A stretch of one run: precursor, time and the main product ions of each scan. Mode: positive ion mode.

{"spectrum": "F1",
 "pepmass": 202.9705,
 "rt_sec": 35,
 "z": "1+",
 "mz_values": [82.0139, 84.9599, 88.9528, 100.0244, 102.9706, 106.9632, 118.0350, 118.9858, 120.9806, 128.0191, 136.9964, 143.9967, 147.9917, 155.0069, 156.9972, 162.0073, 164.9915, 174.9757, 179.9803, 184.9596, 190.9890, 192.9864, 197.9436, 197.9910, 202.9707],
 "intensity_values": [10, 30, 20, 39, 7, 4, 14, 2, 4, 4, 23, 4, 4, 13, 7, 10, 22, 7, 26, 2, 3, 100, 4, 27, 22]}

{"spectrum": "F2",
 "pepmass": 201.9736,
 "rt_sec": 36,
 "mz_values": [84.9599, 87.9558, 102.9701, 117.9890, 128.0191, 130.0169, 134.9988, 135.9997, 146.9621, 154.0104, 160.9610, 162.9942, 163.9951, 173.9789, 178.9719, 183.9636, 189.9546, 190.9888, 191.9898, 201.9747],
 "intensity_values": [13, 2, 3, 4, 5, 6, 4, 20, 2, 10, 5, 2, 23, 8, 2, 2, 4, 6, 100, 24]}

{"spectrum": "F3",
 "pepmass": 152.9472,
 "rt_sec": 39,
 "mz_values": [84.0115, 88.9904, 102.0220, 107.0009, 112.0062, 120.0325, 125.0114, 129.0206, 130.0167, 148.0272],
 "intensity_values": [7, 12, 53, 31, 9, 17, 6, 3, 100, 19]}

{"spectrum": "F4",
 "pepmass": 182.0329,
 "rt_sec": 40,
 "mz_values": [80.9481, 82.9451, 99.9799, 117.9905, 136.0011, 141.0065, 159.0171],
 "intensity_values": [4, 4, 8, 100, 96, 13, 11]}

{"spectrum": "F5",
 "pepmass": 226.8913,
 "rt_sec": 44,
 "mz_values": [83.0859, 100.1121, 209.1650, 226.8914],
 "intensity_values": [4, 100, 32, 2]}

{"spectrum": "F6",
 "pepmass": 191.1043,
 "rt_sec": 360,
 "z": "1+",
 "mz_values": [78.0524, 105.9632, 116.9665, 139.9822, 140.0301, 149.9530, 167.9640, 167.9773, 168.0244, 191.1045],
 "intensity_values": [4, 35, 12, 13, 12, 11, 9, 27, 14, 100]}

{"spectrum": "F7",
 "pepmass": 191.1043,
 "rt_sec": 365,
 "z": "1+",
 "mz_values": [105.9630, 106.1297, 116.9663, 132.9871, 133.1012, 139.9824, 140.0296, 149.9529, 165.0171, 167.9646, 167.9766, 168.0248, 191.1044],
 "intensity_values": [26, 4, 10, 6, 3, 13, 10, 7, 4, 5, 18, 13, 100]}

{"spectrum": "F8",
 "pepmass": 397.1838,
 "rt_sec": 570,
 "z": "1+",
 "mz_values": [121.0626, 123.0418, 123.0803, 137.0571, 163.0725, 165.0527, 177.0886, 179.0678, 179.1047, 181.0836, 191.0677, 193.0834, 195.1001, 207.0991, 209.0782, 211.0948, 221.1146, 223.0944, 225.0734, 235.0938, 237.1101, 253.1056, 267.1209, 309.1680, 311.1471, 323.1465, 379.3144, 397.1808],
 "intensity_values": [21, 75, 13, 27, 9, 8, 9, 21, 11, 11, 8, 35, 11, 23, 100, 9, 8, 15, 9, 7, 44, 10, 30, 14, 10, 8, 58, 89]}

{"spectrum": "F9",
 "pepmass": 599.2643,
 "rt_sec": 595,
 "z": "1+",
 "mz_values": [142.9387, 311.1267, 599.2634],
 "intensity_values": [31, 100, 13]}

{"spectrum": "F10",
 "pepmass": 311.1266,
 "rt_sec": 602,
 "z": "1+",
 "mz_values": [95.0475, 95.0861, 97.0649, 99.0448, 109.1017, 121.0630, 123.0418, 123.0808, 125.0211, 137.0573, 137.0965, 142.9388, 179.0680, 181.0838, 193.0837, 195.0985, 237.1101, 253.1055, 253.1415, 311.1222],
 "intensity_values": [2, 2, 4, 3, 2, 3, 31, 5, 4, 10, 2, 100, 9, 17, 9, 3, 28, 5, 4, 99]}

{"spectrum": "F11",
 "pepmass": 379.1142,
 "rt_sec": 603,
 "mz_values": [90.9768, 123.0415, 123.0803, 142.9388, 311.1266, 319.2253, 321.1317],
 "intensity_values": [3, 4, 2, 32, 100, 2, 4]}

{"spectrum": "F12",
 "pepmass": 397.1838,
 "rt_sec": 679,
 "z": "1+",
 "mz_values": [95.0852, 121.0619, 123.0417, 123.0808, 137.0576, 163.0728, 177.0882, 179.0671, 179.1040, 181.0828, 193.0840, 195.0983, 207.0991, 209.0787, 223.0936, 235.1297, 237.1101, 251.1254, 253.1033, 253.1400, 265.1031, 267.1211, 293.1347, 309.1650, 323.1456, 337.1599, 365.1550, 397.1803],
 "intensity_values": [4, 8, 52, 5, 15, 4, 8, 9, 4, 8, 20, 7, 15, 100, 8, 6, 44, 4, 5, 4, 5, 22, 4, 5, 8, 5, 7, 78]}

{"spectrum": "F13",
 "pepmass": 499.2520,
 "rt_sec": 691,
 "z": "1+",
 "mz_values": [90.9768, 121.0625, 123.0417, 137.0574, 151.0731, 158.9642, 163.0728, 177.0887, 179.0679, 181.0834, 193.0843, 195.0994, 197.0788, 209.0790, 223.0936, 226.9516, 235.1309, 237.1100, 251.1265, 253.1044, 267.1198, 295.1515, 309.1677, 311.1472, 351.1788, 369.1887, 425.2143, 499.2484],
 "intensity_values": [87, 8, 100, 30, 9, 58, 8, 12, 29, 27, 19, 31, 17, 9, 8, 66, 12, 71, 17, 12, 9, 27, 15, 23, 11, 13, 13, 61]}

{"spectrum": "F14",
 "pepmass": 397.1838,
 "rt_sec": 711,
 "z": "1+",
 "mz_values": [121.0620, 123.0417, 137.0574, 163.0723, 177.0881, 179.0683, 179.1034, 181.0828, 183.0629, 191.0669, 193.0838, 195.0982, 207.0991, 209.0787, 223.0953, 225.0728, 235.1296, 237.1101, 249.1086, 253.1420, 265.1032, 267.1205, 283.1134, 309.1311, 309.1652, 323.1450, 365.1567, 397.1803],
 "intensity_values": [11, 57, 19, 7, 9, 19, 6, 9, 6, 6, 33, 9, 22, 100, 13, 5, 5, 52, 7, 5, 7, 27, 5, 5, 5, 11, 5, 93]}

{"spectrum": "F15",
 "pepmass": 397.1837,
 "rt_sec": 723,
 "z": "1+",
 "mz_values": [121.0624, 123.0417, 137.0575, 153.0515, 163.0726, 165.0518, 177.0895, 179.0688, 179.1037, 181.0835, 191.0668, 193.0836, 195.0985, 207.0993, 209.0788, 223.0951, 225.0721, 237.1099, 239.0873, 249.1085, 251.1240, 265.1037, 267.1203, 309.1300, 323.1453, 365.1555, 379.3138, 397.1810],
 "intensity_values": [10, 48, 22, 4, 5, 6, 10, 11, 6, 10, 4, 25, 8, 17, 100, 10, 5, 49, 6, 7, 6, 5, 26, 5, 8, 7, 5, 83]}

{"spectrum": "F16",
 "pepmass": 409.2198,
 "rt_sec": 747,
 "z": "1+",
 "mz_values": [97.0649, 123.0417, 137.0575, 177.0887, 179.0681, 179.1039, 181.0838, 193.0838, 195.0994, 205.0455, 205.0836, 209.0797, 221.1150, 223.0954, 235.1324, 237.1100, 249.1102, 251.1249, 277.1428, 279.1583, 291.1576, 293.1379, 295.1539, 335.1866, 341.1600, 349.2011, 351.1806, 409.2230],
 "intensity_values": [4, 38, 13, 15, 43, 15, 12, 10, 17, 8, 5, 8, 9, 13, 7, 79, 6, 10, 7, 6, 11, 9, 8, 5, 5, 11, 21, 100]}

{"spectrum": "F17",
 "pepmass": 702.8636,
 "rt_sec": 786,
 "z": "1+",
 "mz_values": [90.9767, 158.9642, 226.9517, 294.9391, 362.9266, 430.9139],
 "intensity_values": [27, 38, 100, 6, 23, 6]}

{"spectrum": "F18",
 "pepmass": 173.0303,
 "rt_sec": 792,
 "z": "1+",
 "mz_values": [90.9033, 97.0077, 99.0033, 122.0193, 131.9298, 132.0036, 149.9406, 150.0143, 173.0303],
 "intensity_values": [4, 2, 11, 58, 3, 17, 9, 100, 4]}

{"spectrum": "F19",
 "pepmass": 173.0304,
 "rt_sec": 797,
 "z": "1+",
 "mz_values": [90.9033, 97.0077, 99.0033, 122.0193, 131.9298, 132.0036, 149.9405, 150.0143, 173.0301],
 "intensity_values": [4, 2, 11, 61, 3, 18, 9, 100, 3]}

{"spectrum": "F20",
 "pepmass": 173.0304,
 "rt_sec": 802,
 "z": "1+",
 "mz_values": [90.9033, 99.0033, 122.0193, 131.9298, 132.0036, 148.9770, 149.9405, 149.9814, 150.0143, 173.0302],
 "intensity_values": [4, 11, 58, 3, 17, 2, 14, 2, 100, 3]}

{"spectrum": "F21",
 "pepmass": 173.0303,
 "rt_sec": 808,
 "mz_values": [90.9033, 97.0077, 99.0033, 122.0193, 131.9299, 132.0036, 148.9771, 149.9406, 149.9805, 150.0143, 173.0303],
 "intensity_values": [7, 2, 9, 58, 5, 16, 2, 19, 4, 100, 3]}

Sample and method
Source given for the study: Coral
MS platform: Q Exactive
Project: Coral Organelles
MassIVE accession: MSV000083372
